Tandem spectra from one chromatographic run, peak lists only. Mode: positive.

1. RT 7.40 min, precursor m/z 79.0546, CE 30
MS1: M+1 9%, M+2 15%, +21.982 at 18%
S (50-100%) at m/z 79.0546.
M (10-50%) at m/z 53.0028,53.0392,56.9654,61.0112,63.9983.
W (0-10%) at m/z 51.0235,67.5104,76.5155,77.0390.

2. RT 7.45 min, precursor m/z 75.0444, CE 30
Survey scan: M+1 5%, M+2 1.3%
S (50-100%) at m/z 75.0445.
W (0-10%) at m/z 57.0341,58.0293,58.0657.

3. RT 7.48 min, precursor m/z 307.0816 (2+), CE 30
S (50-100%) at m/z 84.0447,130.0495.
M (10-50%) at m/z 76.0397,177.0321,179.0478,231.0425,235.0197,355.0718.
W (0-10%) at m/z 162.0211,257.0759.

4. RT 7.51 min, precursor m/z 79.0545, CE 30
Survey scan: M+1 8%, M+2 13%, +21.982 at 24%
S (50-100%) at m/z 79.0546.
M (10-50%) at m/z 53.0028,53.0392,56.9654,61.0112,63.9982.
W (0-10%) at m/z 51.0235,67.5103,76.5156,77.0390.

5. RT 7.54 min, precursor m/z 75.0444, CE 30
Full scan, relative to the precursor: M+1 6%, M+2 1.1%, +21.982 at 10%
S (50-100%) at m/z 75.0445.
W (0-10%) at m/z 57.0341,58.0294,58.0657.

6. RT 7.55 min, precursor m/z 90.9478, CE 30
S (50-100%) at m/z 72.9375,90.9479.
M (10-50%) at m/z 65.0391,73.0472.
W (0-10%) at m/z 56.9654,63.0332,79.0213.

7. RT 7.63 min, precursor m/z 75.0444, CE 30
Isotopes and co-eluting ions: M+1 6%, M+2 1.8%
S (50-100%) at m/z 75.0444.
W (0-10%) at m/z 56.9428,57.0341,58.0293,58.0657,72.9375.

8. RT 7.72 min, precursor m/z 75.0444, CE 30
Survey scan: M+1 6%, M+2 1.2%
S (50-100%) at m/z 75.0445.
W (0-10%) at m/z 57.0341,58.0294,58.0656.

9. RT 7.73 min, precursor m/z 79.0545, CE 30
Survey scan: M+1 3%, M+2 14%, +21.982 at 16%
S (50-100%) at m/z 79.0546.
M (10-50%) at m/z 53.0028,53.0392,56.9654,61.0112,63.9982.
W (0-10%) at m/z 51.0235,67.5103,76.5155,77.0389.

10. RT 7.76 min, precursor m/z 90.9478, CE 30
S (50-100%) at m/z 72.9375,90.9479.
M (10-50%) at m/z 56.9654,65.0391,73.0472.
W (0-10%) at m/z 61.0110,63.0333,73.0846,79.0215.

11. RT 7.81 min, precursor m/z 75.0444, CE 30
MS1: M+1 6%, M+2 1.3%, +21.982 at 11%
S (50-100%) at m/z 75.0445.
W (0-10%) at m/z 57.0341,58.0294,58.0657.

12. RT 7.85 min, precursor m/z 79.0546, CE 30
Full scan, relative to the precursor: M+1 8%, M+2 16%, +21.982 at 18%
S (50-100%) at m/z 79.0546.
M (10-50%) at m/z 53.0028,53.0392,56.9654,61.0112,63.9982.
W (0-10%) at m/z 51.0236,67.5103,76.5154,77.0389.

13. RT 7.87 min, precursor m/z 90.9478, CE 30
S (50-100%) at m/z 72.9376.
M (10-50%) at m/z 56.9654,65.0391,73.0472,90.9478.
W (0-10%) at m/z 63.0327,73.0840.

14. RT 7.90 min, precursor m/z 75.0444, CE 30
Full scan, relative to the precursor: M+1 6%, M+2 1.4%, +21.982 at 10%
S (50-100%) at m/z 75.0445.
W (0-10%) at m/z 55.0549,56.9654,57.0341,58.0293,58.0657.

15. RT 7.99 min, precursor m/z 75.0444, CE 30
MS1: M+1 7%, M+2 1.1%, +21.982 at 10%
S (50-100%) at m/z 75.0445.
M (10-50%) at m/z 57.0341.
W (0-10%) at m/z 58.0293,58.0657,67.5832,67.5873.

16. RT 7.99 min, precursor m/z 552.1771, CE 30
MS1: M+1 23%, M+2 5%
S (50-100%) at m/z 152.0561.
W (0-10%) at m/z 137.0452,153.0608,284.0976.

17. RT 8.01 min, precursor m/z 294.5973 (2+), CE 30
S (50-100%) at m/z 84.0447,130.0495.
M (10-50%) at m/z 76.0397,122.0710,124.0867,167.0921,178.0716,206.0664,286.0842,459.1455.

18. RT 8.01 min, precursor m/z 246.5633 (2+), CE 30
S (50-100%) at m/z 84.0447,153.0652.
M (10-50%) at m/z 76.0397,83.0607,86.0967,109.0759,130.0495,163.5343,215.0475,363.0769.

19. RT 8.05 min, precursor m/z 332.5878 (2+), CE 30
S (50-100%) at m/z 84.0446,130.0494.
M (10-50%) at m/z 76.0397,246.0834,252.0840,261.1254,275.0860,283.5995,334.1237,437.1499.

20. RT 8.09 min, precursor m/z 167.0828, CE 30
S (50-100%) at m/z 121.0839.
M (10-50%) at m/z 120.0806.
W (0-10%) at m/z 122.0873,132.0520.

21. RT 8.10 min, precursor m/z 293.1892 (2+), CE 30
S (50-100%) at m/z 143.0935,193.1377,202.1064,293.1895.
M (10-50%) at m/z 85.0651,123.1165,145.0489,193.6393,243.1455,245.1484.

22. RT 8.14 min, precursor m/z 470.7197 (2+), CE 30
S (50-100%) at m/z 70.0656,156.0761,217.0809,245.0758.
M (10-50%) at m/z 102.0550,178.0716,181.0600,213.1225,295.0926,696.3641.

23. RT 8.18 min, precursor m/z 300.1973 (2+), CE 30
S (50-100%) at m/z 123.1165,143.0935,193.1377,216.1221,250.1531,300.1958.
M (10-50%) at m/z 102.0914,136.0613,193.6393,202.1065.

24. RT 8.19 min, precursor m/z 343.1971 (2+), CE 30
S (50-100%) at m/z 143.0935,202.1064,243.1454.
M (10-50%) at m/z 70.0656,81.0702,116.0704,123.1165,145.0489,243.6471,343.1968.

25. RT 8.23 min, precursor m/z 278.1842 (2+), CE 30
S (50-100%) at m/z 171.1246.
M (10-50%) at m/z 58.0657,123.1166,140.1427,149.0227,171.6263,202.1064,216.1221,258.1686,278.1841.

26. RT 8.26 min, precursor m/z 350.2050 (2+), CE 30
S (50-100%) at m/z 143.0936,202.1065,243.1455,250.1531.
M (10-50%) at m/z 123.1165,145.0489,216.1221,243.6472,250.6548,350.2051.

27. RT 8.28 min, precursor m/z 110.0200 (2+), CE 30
S (50-100%) at m/z 87.0043.
M (10-50%) at m/z 88.0045,96.0094,97.0097,98.5122,113.9635,131.9738.
W (0-10%) at m/z 69.0703,82.0654,115.9640.

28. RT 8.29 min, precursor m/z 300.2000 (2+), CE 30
S (50-100%) at m/z 89.0599,102.0914,123.1166,133.0854,193.1377,283.1738.
M (10-50%) at m/z 70.0656,202.1064,216.1221,300.1976.

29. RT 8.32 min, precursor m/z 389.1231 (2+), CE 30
S (50-100%) at m/z 84.0447,130.0495.
M (10-50%) at m/z 76.0397,324.6020,355.0761.
W (0-10%) at m/z 112.0392,270.0604,373.0870,502.1300,519.1558.

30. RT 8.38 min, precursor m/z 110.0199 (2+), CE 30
S (50-100%) at m/z 87.0043.
M (10-50%) at m/z 88.0044,96.0095,97.0096,98.5121,113.9635,131.9738.
W (0-10%) at m/z 82.0654,99.5123,115.9639.

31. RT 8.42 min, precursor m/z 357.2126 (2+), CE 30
S (50-100%) at m/z 143.0935,216.1220,250.1530.
M (10-50%) at m/z 81.0702,123.1165,159.0645,202.1064,250.6546,357.2127,416.2255.

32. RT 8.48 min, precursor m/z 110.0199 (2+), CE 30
S (50-100%) at m/z 87.0043.
M (10-50%) at m/z 88.0044,96.0095,97.0096,98.5121,113.9635,131.9738.
W (0-10%) at m/z 69.0703,77.9991,115.9640.

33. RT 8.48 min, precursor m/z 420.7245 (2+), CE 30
S (50-100%) at m/z 86.0967.
M (10-50%) at m/z 60.0450,102.0550,110.0712,130.0494,132.1015,267.1077,323.1700,467.2231,596.2649.

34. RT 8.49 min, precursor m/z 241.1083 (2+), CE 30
S (50-100%) at m/z 84.0811,160.0421.
M (10-50%) at m/z 91.0545,114.0371,130.0859,141.1017,147.1122,217.0634.
W (0-10%) at m/z 161.0454,220.0417.

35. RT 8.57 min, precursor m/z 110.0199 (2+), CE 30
S (50-100%) at m/z 87.0043.
M (10-50%) at m/z 88.0044,96.0094,97.0097,98.5121,113.9635,131.9738.
W (0-10%) at m/z 77.9991,99.5123,115.9639.

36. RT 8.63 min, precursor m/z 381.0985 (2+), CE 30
S (50-100%) at m/z 160.0421.
M (10-50%) at m/z 114.0371,130.0495,177.0321,217.0632,231.0425,298.0512.
W (0-10%) at m/z 176.0699,220.0417,235.0194.

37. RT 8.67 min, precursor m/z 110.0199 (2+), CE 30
S (50-100%) at m/z 87.0043.
M (10-50%) at m/z 88.0044,96.0094,97.0096,98.5121,113.9635,131.9738.
W (0-10%) at m/z 77.9990,99.5123,115.9639.

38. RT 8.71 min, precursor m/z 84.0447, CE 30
S (50-100%) at m/z 84.0447.
M (10-50%) at m/z 56.0501.
W (0-10%) at m/z 53.0028,57.0340,67.0550.

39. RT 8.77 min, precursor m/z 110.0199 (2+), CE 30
S (50-100%) at m/z 87.0043.
M (10-50%) at m/z 88.0044,96.0095,97.0096,98.5121,113.9635,131.9738.
W (0-10%) at m/z 77.9991,99.5123,115.9638.

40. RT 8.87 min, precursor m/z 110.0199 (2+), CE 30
S (50-100%) at m/z 87.0043.
M (10-50%) at m/z 88.0044,96.0095,97.0096,98.5121,113.9635,115.9638,131.9738.
W (0-10%) at m/z 69.0704,77.9990.

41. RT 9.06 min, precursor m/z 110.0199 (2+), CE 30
S (50-100%) at m/z 87.0043.
M (10-50%) at m/z 88.0044,96.0094,97.0096,98.5121,113.9635,131.9737.
W (0-10%) at m/z 77.9991,99.5123,115.9638.

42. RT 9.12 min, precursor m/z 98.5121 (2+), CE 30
S (50-100%) at m/z 81.0702.
M (10-50%) at m/z 55.0549,70.0656,79.0546.
W (0-10%) at m/z 56.9654,57.0341,71.0496,87.0044,100.0758,113.9638.

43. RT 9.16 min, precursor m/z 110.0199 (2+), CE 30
S (50-100%) at m/z 87.0043.
M (10-50%) at m/z 88.0044,96.0095,97.0096,98.5121,113.9635,131.9738.
W (0-10%) at m/z 77.9990,99.5122,115.9639.

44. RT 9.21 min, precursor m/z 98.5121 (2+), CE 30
S (50-100%) at m/z 81.0702.
M (10-50%) at m/z 55.0549,79.0546.
W (0-10%) at m/z 53.0393,56.9654,57.0341,70.0656,71.0495,87.0043,116.9943.

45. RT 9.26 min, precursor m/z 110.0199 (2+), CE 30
S (50-100%) at m/z 87.0043.
M (10-50%) at m/z 88.0044,96.0094,97.0096,98.5121,113.9635,131.9738.
W (0-10%) at m/z 77.9991,99.5122,115.9638.

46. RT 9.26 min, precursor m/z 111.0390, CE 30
S (50-100%) at m/z 88.0045,97.0096.
M (10-50%) at m/z 89.0022,98.0072,106.0147.
W (0-10%) at m/z 55.0548,69.0339,69.0703,78.9991,87.0044.

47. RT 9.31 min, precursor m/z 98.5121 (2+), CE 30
S (50-100%) at m/z 81.0702.
M (10-50%) at m/z 55.0548,79.0546.
W (0-10%) at m/z 53.0393,56.9654,57.0341,70.0656,71.0496,87.0042,100.0759.

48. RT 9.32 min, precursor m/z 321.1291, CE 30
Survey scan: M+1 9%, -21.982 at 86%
S (50-100%) at m/z 321.1292.
W (0-10%) at m/z 81.0702,84.0808,123.1162,143.0937,187.0567,202.1064.

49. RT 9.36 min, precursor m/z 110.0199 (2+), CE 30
S (50-100%) at m/z 87.0043.
M (10-50%) at m/z 88.0044,96.0094,97.0096,98.5121,113.9635,131.9738.
W (0-10%) at m/z 77.9991,99.5123,115.9639.

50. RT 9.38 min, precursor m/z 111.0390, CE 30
S (50-100%) at m/z 88.0045,97.0097.
M (10-50%) at m/z 69.0704,89.0022,98.0073.
W (0-10%) at m/z 55.0548,68.0500,78.9991,87.0043,106.0147.

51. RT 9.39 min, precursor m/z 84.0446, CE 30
S (50-100%) at m/z 84.0447.
M (10-50%) at m/z 56.0501.
W (0-10%) at m/z 53.0028,57.0341,67.0547.

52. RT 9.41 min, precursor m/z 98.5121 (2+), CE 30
S (50-100%) at m/z 81.0702.
M (10-50%) at m/z 55.0549,79.0546.
W (0-10%) at m/z 53.0392,57.0341,70.0656,71.0496,87.0043,100.0758,116.9946.

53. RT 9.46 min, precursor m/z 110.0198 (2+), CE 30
S (50-100%) at m/z 87.0043.
M (10-50%) at m/z 88.0044,96.0094,97.0096,98.5121,113.9635,115.9638,131.9738.
W (0-10%) at m/z 77.9990,99.5124.

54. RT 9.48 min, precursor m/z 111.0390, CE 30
S (50-100%) at m/z 88.0044,97.0096.
M (10-50%) at m/z 89.0021,98.0072.
W (0-10%) at m/z 55.0549,68.0499,69.0704,78.9991,87.0042,106.0147.

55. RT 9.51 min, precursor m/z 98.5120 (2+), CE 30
S (50-100%) at m/z 81.0702.
M (10-50%) at m/z 55.0549,79.0546.
W (0-10%) at m/z 53.0392,57.0342,70.0656,71.0495,87.0043,100.0758,116.9945.

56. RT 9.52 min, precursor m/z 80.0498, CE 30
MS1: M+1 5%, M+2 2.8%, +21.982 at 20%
S (50-100%) at m/z 53.0028,80.0498.
M (10-50%) at m/z 53.0392,53.9980.
W (0-10%) at m/z 54.0062,54.0345,65.0390,66.0468.

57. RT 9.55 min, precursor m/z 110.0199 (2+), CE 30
S (50-100%) at m/z 87.0043.
M (10-50%) at m/z 88.0044,96.0094,97.0096,98.5121,113.9635,115.9639,131.9738.
W (0-10%) at m/z 77.9990,99.5123.

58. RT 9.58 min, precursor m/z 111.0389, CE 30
S (50-100%) at m/z 88.0044,97.0096.
M (10-50%) at m/z 89.0021,98.0072.
W (0-10%) at m/z 55.0548,68.0500,69.0703,78.9991,87.0043,106.0147.

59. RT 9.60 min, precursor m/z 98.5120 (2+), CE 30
S (50-100%) at m/z 81.0702.
M (10-50%) at m/z 55.0548,79.0546.
W (0-10%) at m/z 53.0393,56.9654,57.0340,70.0656,71.0496,87.0042,100.0758.

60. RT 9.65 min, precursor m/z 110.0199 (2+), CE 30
S (50-100%) at m/z 87.0043.
M (10-50%) at m/z 88.0044,96.0094,97.0096,98.5120,113.9635,131.9738.
W (0-10%) at m/z 77.9991,99.5123,115.9638.

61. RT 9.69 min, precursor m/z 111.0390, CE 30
S (50-100%) at m/z 88.0044,97.0096.
M (10-50%) at m/z 89.0022,98.0072.
W (0-10%) at m/z 55.0549,68.0499,69.0704,78.9991,87.0043,106.0148.

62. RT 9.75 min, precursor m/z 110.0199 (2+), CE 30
S (50-100%) at m/z 87.0043.
M (10-50%) at m/z 88.0045,96.0095,97.0096,98.5121,113.9636,115.9639,131.9738.
W (0-10%) at m/z 77.9990,99.5122.

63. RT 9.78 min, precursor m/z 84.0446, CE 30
S (50-100%) at m/z 84.0447.
M (10-50%) at m/z 56.0501.
W (0-10%) at m/z 53.0029,57.0341,67.0547.

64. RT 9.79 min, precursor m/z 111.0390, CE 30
S (50-100%) at m/z 88.0044,97.0096.
M (10-50%) at m/z 89.0022,98.0073.
W (0-10%) at m/z 55.0548,69.0703,78.9990,87.0043,106.0148,107.0124.

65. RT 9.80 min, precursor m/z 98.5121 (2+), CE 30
S (50-100%) at m/z 81.0702.
M (10-50%) at m/z 55.0548,79.0546.
W (0-10%) at m/z 53.0392,57.0341,70.0656,71.0495,87.0043,100.0758,116.9944.

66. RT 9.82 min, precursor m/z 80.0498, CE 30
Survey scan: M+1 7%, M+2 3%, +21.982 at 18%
S (50-100%) at m/z 53.0028,80.0498.
M (10-50%) at m/z 53.0392,53.9981.
W (0-10%) at m/z 54.0062,54.0344,65.0390,67.9898.

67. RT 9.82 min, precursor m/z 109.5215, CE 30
S (50-100%) at m/z 87.0043.
M (10-50%) at m/z 96.0094.
W (0-10%) at m/z 67.0547,77.9990,82.0654,86.0066,88.0044,97.0096.

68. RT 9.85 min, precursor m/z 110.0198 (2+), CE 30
S (50-100%) at m/z 87.0043.
M (10-50%) at m/z 88.0044,96.0094,97.0096,98.5121,113.9635,131.9738.
W (0-10%) at m/z 77.9990,99.5122,115.9638.

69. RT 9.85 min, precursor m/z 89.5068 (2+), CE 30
S (50-100%) at m/z 72.0812,87.0043,113.9635,131.9737.
M (10-50%) at m/z 61.0290,72.0448,72.9375,96.0095,98.5121,108.9582.

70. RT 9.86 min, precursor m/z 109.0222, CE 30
S (50-100%) at m/z 87.0043.
M (10-50%) at m/z 96.0094.
W (0-10%) at m/z 67.0547,77.9990,86.0066.

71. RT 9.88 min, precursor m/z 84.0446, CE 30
S (50-100%) at m/z 84.0447.
M (10-50%) at m/z 56.0501.
W (0-10%) at m/z 53.0029,57.0340,67.0547.

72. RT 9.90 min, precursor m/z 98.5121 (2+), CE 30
S (50-100%) at m/z 81.0702.
M (10-50%) at m/z 55.0549,79.0546.
W (0-10%) at m/z 53.0392,56.9654,57.0341,70.0656,71.0496,87.0042,113.9635.

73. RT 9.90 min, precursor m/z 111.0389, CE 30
S (50-100%) at m/z 88.0045,97.0096.
M (10-50%) at m/z 87.0043,89.0022,98.0073.
W (0-10%) at m/z 55.0549,69.0703,78.9991,106.0148,107.0124.

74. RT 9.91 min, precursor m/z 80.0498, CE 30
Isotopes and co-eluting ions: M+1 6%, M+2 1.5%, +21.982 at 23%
S (50-100%) at m/z 53.0028,80.0498.
M (10-50%) at m/z 53.0392.
W (0-10%) at m/z 53.9981,54.0061,54.0345,65.0390,66.0470,67.9898,78.0091.

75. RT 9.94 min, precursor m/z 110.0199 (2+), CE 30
S (50-100%) at m/z 87.0043.
M (10-50%) at m/z 88.0045,96.0095,97.0096,98.5121,99.5123,113.9637,115.9639,131.9739.
W (0-10%) at m/z 77.9991.

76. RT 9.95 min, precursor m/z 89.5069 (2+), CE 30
S (50-100%) at m/z 61.0290,72.0812,87.0043,113.9635.
M (10-50%) at m/z 72.0448,72.9375,96.0095,98.5123,108.9582,131.9737.

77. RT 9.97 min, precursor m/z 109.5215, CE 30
S (50-100%) at m/z 87.0043.
M (10-50%) at m/z 96.0094.
W (0-10%) at m/z 77.9991,86.0066,88.0044,97.0096.

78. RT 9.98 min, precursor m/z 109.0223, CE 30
S (50-100%) at m/z 87.0043.
M (10-50%) at m/z 96.0094.
W (0-10%) at m/z 77.9991,86.0066.

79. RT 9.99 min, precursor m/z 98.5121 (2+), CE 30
S (50-100%) at m/z 81.0702.
M (10-50%) at m/z 55.0549,79.0546,87.0043.
W (0-10%) at m/z 53.0391,57.0340,70.0655,71.0496,97.0095,113.9634.

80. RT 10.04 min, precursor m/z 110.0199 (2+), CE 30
S (50-100%) at m/z 87.0043.
M (10-50%) at m/z 88.0044,96.0095,97.0097,98.5121,113.9635,131.9738.
W (0-10%) at m/z 77.9991,99.5123,115.9639.

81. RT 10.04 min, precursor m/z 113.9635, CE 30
S (50-100%) at m/z 72.9376.
M (10-50%) at m/z 90.9479,91.0576,113.9635.
W (0-10%) at m/z 69.0704,73.0473,86.0604,86.0715,100.0059,108.9582.

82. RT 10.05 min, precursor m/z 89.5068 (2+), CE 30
S (50-100%) at m/z 87.0043,113.9635,131.9738.
M (10-50%) at m/z 61.0290,72.0448,72.0812,72.9375,96.0094,98.5121,108.9582.

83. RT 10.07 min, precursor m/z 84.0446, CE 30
S (50-100%) at m/z 84.0447.
M (10-50%) at m/z 56.0501.
W (0-10%) at m/z 53.0028,67.0547.

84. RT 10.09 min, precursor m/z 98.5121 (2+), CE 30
S (50-100%) at m/z 81.0702.
M (10-50%) at m/z 55.0549,79.0546.
W (0-10%) at m/z 53.0392,57.0341,70.0656,71.0495,87.0043,100.0756,116.9946.

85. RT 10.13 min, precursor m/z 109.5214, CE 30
S (50-100%) at m/z 87.0043.
M (10-50%) at m/z 96.0094.
W (0-10%) at m/z 77.9990,86.0066,88.0044,97.0096.

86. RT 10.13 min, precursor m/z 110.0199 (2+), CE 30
S (50-100%) at m/z 87.0043,97.0096.
M (10-50%) at m/z 88.0044,96.0094,98.5122,113.9635,115.9639,131.9739.
W (0-10%) at m/z 77.9991,99.5123.

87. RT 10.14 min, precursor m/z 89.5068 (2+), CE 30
S (50-100%) at m/z 61.0290,72.0812,87.0043,113.9635,131.9738.
M (10-50%) at m/z 72.0448,72.9376,96.0094,98.5122,108.9584.

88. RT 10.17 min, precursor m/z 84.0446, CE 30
S (50-100%) at m/z 84.0447.
M (10-50%) at m/z 56.0501.
W (0-10%) at m/z 53.0028,53.9979,67.0546.

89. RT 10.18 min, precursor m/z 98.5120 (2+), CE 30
S (50-100%) at m/z 81.0702.
M (10-50%) at m/z 55.0549,79.0546.
W (0-10%) at m/z 53.0391,57.0340,70.0657,71.0495,87.0043,100.0757,113.9635.

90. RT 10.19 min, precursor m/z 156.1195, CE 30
S (50-100%) at m/z 105.0730,115.9639.
M (10-50%) at m/z 74.9379,113.9635,133.1038,133.9741.
W (0-10%) at m/z 72.9375,77.0421,92.9483,128.0886.

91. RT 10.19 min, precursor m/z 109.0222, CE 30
S (50-100%) at m/z 87.0043.
M (10-50%) at m/z 96.0094.
W (0-10%) at m/z 67.0547,77.9991,86.0066,98.0137.

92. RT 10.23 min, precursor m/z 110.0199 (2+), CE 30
S (50-100%) at m/z 87.0043.
M (10-50%) at m/z 88.0044,96.0094,97.0096,98.5121,113.9635,131.9738.
W (0-10%) at m/z 77.9991,87.5059,115.9638.

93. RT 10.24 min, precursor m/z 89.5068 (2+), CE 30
S (50-100%) at m/z 87.0043,113.9635,131.9738.
M (10-50%) at m/z 61.0290,72.0448,72.0812,72.9375,96.0095,98.5121,108.9581.

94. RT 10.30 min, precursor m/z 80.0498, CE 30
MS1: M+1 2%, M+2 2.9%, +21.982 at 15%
S (50-100%) at m/z 53.0028,80.0498.
M (10-50%) at m/z 53.0392,53.9981.
W (0-10%) at m/z 54.0060,54.0345,67.9898,78.0090.

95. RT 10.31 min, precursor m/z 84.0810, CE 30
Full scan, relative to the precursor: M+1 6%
S (50-100%) at m/z 56.0501.
M (10-50%) at m/z 53.0028,84.0810.

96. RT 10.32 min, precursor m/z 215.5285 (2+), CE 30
S (50-100%) at m/z 91.0544.
M (10-50%) at m/z 181.0180,190.0233,201.5313.
W (0-10%) at m/z 92.0577,190.5247,204.0207,231.9715,242.9875,260.9981.

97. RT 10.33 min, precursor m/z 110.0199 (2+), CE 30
S (50-100%) at m/z 87.0043.
M (10-50%) at m/z 88.0045,96.0094,97.0097,98.5121,113.9636,131.9738.
W (0-10%) at m/z 77.9991,87.5059,99.5123.

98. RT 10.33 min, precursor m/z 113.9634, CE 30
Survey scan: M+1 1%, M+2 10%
S (50-100%) at m/z 72.9376.
M (10-50%) at m/z 90.9479,113.9635.
W (0-10%) at m/z 69.0703,73.0472,86.0715,87.0265,91.0576,100.0058,108.9583.

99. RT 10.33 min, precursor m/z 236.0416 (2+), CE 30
S (50-100%) at m/z 91.0544,190.0233.
M (10-50%) at m/z 181.0180,190.5247,201.5314,204.0208,215.5288,215.9767.
W (0-10%) at m/z 231.9715,242.9872.

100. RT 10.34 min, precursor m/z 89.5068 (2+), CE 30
S (50-100%) at m/z 87.0043,113.9635.
M (10-50%) at m/z 61.0290,72.0812,72.9376,96.0095,98.5121,108.9583,131.9738.
W (0-10%) at m/z 154.9896.

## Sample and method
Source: Homo sapiens
Time: 72 h pyruvate deprivation
Strain: RKO
Material: colorectal cancer cells
Method: positive mode, HSS T3 reversed phase
Treatment: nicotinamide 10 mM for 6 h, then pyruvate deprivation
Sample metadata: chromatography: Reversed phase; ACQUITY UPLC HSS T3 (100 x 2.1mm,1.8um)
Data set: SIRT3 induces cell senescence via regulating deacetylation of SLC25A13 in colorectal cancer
